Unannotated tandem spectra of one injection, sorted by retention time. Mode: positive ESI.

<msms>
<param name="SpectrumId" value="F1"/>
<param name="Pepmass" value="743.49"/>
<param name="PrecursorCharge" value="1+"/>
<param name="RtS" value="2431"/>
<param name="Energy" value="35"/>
<msms>
  <ion mz="308.30" intensity="2"/>
  <ion mz="315.45" intensity="4"/>
  <ion mz="335.44" intensity="5"/>
  <ion mz="373.53" intensity="7"/>
  <ion mz="480.35" intensity="3"/>
  <ion mz="489.18" intensity="3"/>
  <ion mz="505.45" intensity="3"/>
  <ion mz="553.34" intensity="5"/>
  <ion mz="571.62" intensity="100"/>
  <ion mz="598.39" intensity="8"/>
  <ion mz="599.47" intensity="14"/>
  <ion mz="600.46" intensity="17"/>
  <ion mz="601.54" intensity="84"/>
  <ion mz="602.58" intensity="43"/>
  <ion mz="603.54" intensity="8"/>
  <ion mz="606.36" intensity="3"/>
  <ion mz="607.39" intensity="7"/>
  <ion mz="629.50" intensity="9"/>
  <ion mz="630.68" intensity="12"/>
  <ion mz="656.19" intensity="16"/>
  <ion mz="656.80" intensity="8"/>
  <ion mz="683.77" intensity="4"/>
  <ion mz="689.05" intensity="3"/>
  <ion mz="693.67" intensity="10"/>
  <ion mz="696.93" intensity="3"/>
  <ion mz="703.36" intensity="3"/>
  <ion mz="723.36" intensity="3"/>
  <ion mz="725.16" intensity="17"/>
</msms>
</msms>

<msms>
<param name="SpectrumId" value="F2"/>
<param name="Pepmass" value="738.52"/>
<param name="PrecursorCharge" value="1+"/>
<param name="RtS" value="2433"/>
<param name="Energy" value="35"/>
<msms>
  <ion mz="597.50" intensity="100"/>
  <ion mz="598.49" intensity="30"/>
</msms>
</msms>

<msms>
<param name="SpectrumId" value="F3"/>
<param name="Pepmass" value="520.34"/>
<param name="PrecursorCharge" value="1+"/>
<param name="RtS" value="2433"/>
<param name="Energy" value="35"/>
<msms>
  <ion mz="184.10" intensity="100"/>
  <ion mz="185.08" intensity="5"/>
  <ion mz="502.42" intensity="51"/>
  <ion mz="503.41" intensity="11"/>
</msms>
</msms>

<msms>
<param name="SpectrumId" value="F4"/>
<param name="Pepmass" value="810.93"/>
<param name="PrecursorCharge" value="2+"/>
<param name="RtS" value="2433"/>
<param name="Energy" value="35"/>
<msms>
  <ion mz="421.38" intensity="5"/>
  <ion mz="456.20" intensity="4"/>
  <ion mz="666.09" intensity="28"/>
  <ion mz="667.01" intensity="11"/>
  <ion mz="679.86" intensity="58"/>
  <ion mz="680.59" intensity="59"/>
  <ion mz="682.25" intensity="4"/>
  <ion mz="722.53" intensity="15"/>
  <ion mz="723.20" intensity="16"/>
  <ion mz="727.78" intensity="12"/>
  <ion mz="728.48" intensity="5"/>
  <ion mz="736.45" intensity="100"/>
  <ion mz="737.09" intensity="88"/>
  <ion mz="738.09" intensity="7"/>
  <ion mz="788.23" intensity="27"/>
  <ion mz="789.10" intensity="10"/>
  <ion mz="792.99" intensity="11"/>
  <ion mz="793.63" intensity="4"/>
  <ion mz="794.28" intensity="6"/>
  <ion mz="994.50" intensity="9"/>
  <ion mz="1065.51" intensity="15"/>
  <ion mz="1066.67" intensity="7"/>
  <ion mz="1067.57" intensity="4"/>
  <ion mz="1164.69" intensity="32"/>
  <ion mz="1165.74" intensity="17"/>
  <ion mz="1166.72" intensity="4"/>
  <ion mz="1221.74" intensity="18"/>
  <ion mz="1222.79" intensity="6"/>
</msms>
</msms>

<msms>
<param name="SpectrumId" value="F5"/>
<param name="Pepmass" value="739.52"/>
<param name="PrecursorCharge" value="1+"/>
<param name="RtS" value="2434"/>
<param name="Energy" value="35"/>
<msms>
  <ion mz="597.48" intensity="100"/>
  <ion mz="598.50" intensity="39"/>
  <ion mz="599.52" intensity="9"/>
</msms>
</msms>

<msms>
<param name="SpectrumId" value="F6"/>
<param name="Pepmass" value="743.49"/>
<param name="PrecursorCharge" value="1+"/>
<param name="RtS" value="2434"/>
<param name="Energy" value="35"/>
<msms>
  <ion mz="261.07" intensity="5"/>
  <ion mz="317.27" intensity="3"/>
  <ion mz="335.40" intensity="6"/>
  <ion mz="373.50" intensity="3"/>
  <ion mz="391.27" intensity="3"/>
  <ion mz="415.06" intensity="4"/>
  <ion mz="553.48" intensity="2"/>
  <ion mz="571.58" intensity="91"/>
  <ion mz="597.47" intensity="2"/>
  <ion mz="598.69" intensity="7"/>
  <ion mz="599.49" intensity="10"/>
  <ion mz="600.59" intensity="25"/>
  <ion mz="601.54" intensity="100"/>
  <ion mz="602.55" intensity="28"/>
  <ion mz="603.45" intensity="3"/>
  <ion mz="606.34" intensity="3"/>
  <ion mz="607.50" intensity="3"/>
  <ion mz="629.44" intensity="22"/>
  <ion mz="630.85" intensity="5"/>
  <ion mz="631.80" intensity="5"/>
  <ion mz="647.24" intensity="4"/>
  <ion mz="693.68" intensity="16"/>
  <ion mz="707.67" intensity="2"/>
  <ion mz="711.04" intensity="2"/>
  <ion mz="712.23" intensity="2"/>
  <ion mz="722.71" intensity="6"/>
  <ion mz="724.91" intensity="12"/>
  <ion mz="725.58" intensity="5"/>
</msms>
</msms>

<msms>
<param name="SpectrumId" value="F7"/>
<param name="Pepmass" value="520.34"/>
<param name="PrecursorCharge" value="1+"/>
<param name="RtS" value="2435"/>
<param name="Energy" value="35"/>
<msms>
  <ion mz="184.15" intensity="100"/>
  <ion mz="185.19" intensity="5"/>
  <ion mz="502.39" intensity="46"/>
  <ion mz="503.43" intensity="10"/>
</msms>
</msms>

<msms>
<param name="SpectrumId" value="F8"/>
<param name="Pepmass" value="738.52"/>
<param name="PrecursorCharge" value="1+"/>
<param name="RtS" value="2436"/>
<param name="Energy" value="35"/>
<msms>
  <ion mz="597.47" intensity="100"/>
  <ion mz="598.52" intensity="31"/>
</msms>
</msms>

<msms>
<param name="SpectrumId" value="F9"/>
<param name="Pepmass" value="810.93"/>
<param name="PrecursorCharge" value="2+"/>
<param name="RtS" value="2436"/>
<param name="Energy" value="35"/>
<msms>
  <ion mz="308.23" intensity="3"/>
  <ion mz="439.46" intensity="2"/>
  <ion mz="665.84" intensity="7"/>
  <ion mz="666.45" intensity="6"/>
  <ion mz="667.16" intensity="6"/>
  <ion mz="679.90" intensity="38"/>
  <ion mz="680.61" intensity="42"/>
  <ion mz="681.59" intensity="3"/>
  <ion mz="722.66" intensity="21"/>
  <ion mz="723.57" intensity="4"/>
  <ion mz="727.82" intensity="5"/>
  <ion mz="736.66" intensity="100"/>
  <ion mz="737.57" intensity="21"/>
  <ion mz="788.16" intensity="16"/>
  <ion mz="789.02" intensity="5"/>
  <ion mz="792.92" intensity="5"/>
  <ion mz="793.68" intensity="8"/>
  <ion mz="794.37" intensity="2"/>
  <ion mz="994.53" intensity="6"/>
  <ion mz="995.64" intensity="3"/>
  <ion mz="1065.50" intensity="8"/>
  <ion mz="1066.63" intensity="5"/>
  <ion mz="1164.65" intensity="22"/>
  <ion mz="1165.65" intensity="13"/>
  <ion mz="1166.63" intensity="5"/>
  <ion mz="1221.62" intensity="10"/>
  <ion mz="1222.67" intensity="6"/>
  <ion mz="1223.57" intensity="2"/>
</msms>
</msms>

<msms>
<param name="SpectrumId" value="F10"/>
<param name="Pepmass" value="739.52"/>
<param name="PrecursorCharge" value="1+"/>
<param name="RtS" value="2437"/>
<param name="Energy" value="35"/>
<msms>
  <ion mz="597.45" intensity="100"/>
  <ion mz="598.48" intensity="41"/>
  <ion mz="599.48" intensity="8"/>
</msms>
</msms>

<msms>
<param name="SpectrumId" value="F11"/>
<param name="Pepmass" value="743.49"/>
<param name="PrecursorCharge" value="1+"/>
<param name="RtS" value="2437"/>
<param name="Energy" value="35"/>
<msms>
  <ion mz="306.37" intensity="6"/>
  <ion mz="309.27" intensity="3"/>
  <ion mz="311.32" intensity="3"/>
  <ion mz="317.22" intensity="4"/>
  <ion mz="335.33" intensity="8"/>
  <ion mz="373.23" intensity="4"/>
  <ion mz="497.62" intensity="6"/>
  <ion mz="561.29" intensity="5"/>
  <ion mz="571.47" intensity="100"/>
  <ion mz="599.10" intensity="11"/>
  <ion mz="600.28" intensity="17"/>
  <ion mz="601.55" intensity="84"/>
  <ion mz="602.53" intensity="27"/>
  <ion mz="603.43" intensity="6"/>
  <ion mz="607.27" intensity="12"/>
  <ion mz="608.29" intensity="5"/>
  <ion mz="629.54" intensity="8"/>
  <ion mz="630.47" intensity="8"/>
  <ion mz="646.57" intensity="3"/>
  <ion mz="648.44" intensity="4"/>
  <ion mz="659.25" intensity="4"/>
  <ion mz="684.18" intensity="4"/>
  <ion mz="693.50" intensity="12"/>
  <ion mz="712.11" intensity="10"/>
  <ion mz="722.81" intensity="5"/>
  <ion mz="725.00" intensity="23"/>
  <ion mz="726.73" intensity="4"/>
  <ion mz="728.53" intensity="6"/>
</msms>
</msms>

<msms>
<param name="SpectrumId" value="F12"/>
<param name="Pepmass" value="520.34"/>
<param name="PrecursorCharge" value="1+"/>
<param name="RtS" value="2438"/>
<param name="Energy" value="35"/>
<msms>
  <ion mz="184.10" intensity="100"/>
  <ion mz="185.20" intensity="4"/>
  <ion mz="502.43" intensity="45"/>
  <ion mz="503.52" intensity="10"/>
</msms>
</msms>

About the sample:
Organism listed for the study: Solanum melongena
Instrument: LTQ-FT (Thermo Fisher Scientific)
Run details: tissue: fruit; organism: Solanum melongena; cultivar: Senryounigou
Title: Comparison of metabolites among eggplant fruit tissues
